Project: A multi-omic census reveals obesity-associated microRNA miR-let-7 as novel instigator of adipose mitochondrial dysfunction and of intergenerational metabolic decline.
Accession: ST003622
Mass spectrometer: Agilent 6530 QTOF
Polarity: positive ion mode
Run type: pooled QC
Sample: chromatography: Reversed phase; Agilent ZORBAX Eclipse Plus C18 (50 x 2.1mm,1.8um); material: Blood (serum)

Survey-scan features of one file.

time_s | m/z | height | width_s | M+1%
583 | 363.790 | 8.3e2 | 5 | -
583 | 318.796 | 7.5e2 | 7 | -
583 | 246.863 | 4.3e3 | 7 | -
583 | 90.009 | 3.6e3 | 17 | -
583 | 190.978 | 8.6e2 | 6 | -
583 | 88.510 | 2.3e3 | 15 | -
583 | 123.967 | 8.3e2 | 2 | -
583 | 83.940 | 7.7e2 | 12 | -
584 | 89.610 | 8.0e2 | 20 | -
584 | 68.994 | 2.9e3 | 17 | -
584 | 95.966 | 1.1e3 | 5 | -
584 | 127.457 | 9.7e2 | 6 | -
584 | 124.963 | 6.9e2 | 8 | -
584 | 142.962 | 3.8e3 | 15 | -
584 | 89.584 | 1.6e3 | 16 | -
584 | 259.894 | 8.4e2 | 3 | -
585 | 100.935 | 1.3e3 | 7 | -
585 | 109.946 | 2.2e3 | 10 | -
586 | 277.860 | 2.8e3 | 3 | -
586 | 279.861 | 9.8e2 | 3 | -
586 | 120.969 | 7.1e2 | 14 | -
586 | 170.961 | 1.5e3 | 2 | -
586 | 90.904 | 1.5e3 | 3 | -
586 | 118.909 | 9.8e2 | 2 | -
586 | 310.857 | 9.2e2 | 2 | -
586 | 129.934 | 8.0e2 | 3 | -
586 | 294.869 | 7.4e2 | 2 | -
586 | 318.885 | 1.6e3 | 3 | 25
586 | 150.989 | 7.1e2 | 6 | -
587 | 116.975 | 7.9e2 | 6 | -
587 | 133.970 | 6.9e2 | 7 | -
588 | 241.884 | 2.4e3 | 3 | -
588 | 258.887 | 1.6e3 | 15 | -
588 | 67.935 | 8.4e2 | 13 | -
588 | 282.910 | 1.3e3 | 4 | -
588 | 299.909 | 1.1e3 | 5 | -
588 | 171.991 | 6.9e2 | 5 | -
589 | 95.967 | 7.8e2 | 3 | -
589 | 151.948 | 7.0e2 | 3 | -
589 | 137.965 | 7.1e2 | 2 | -
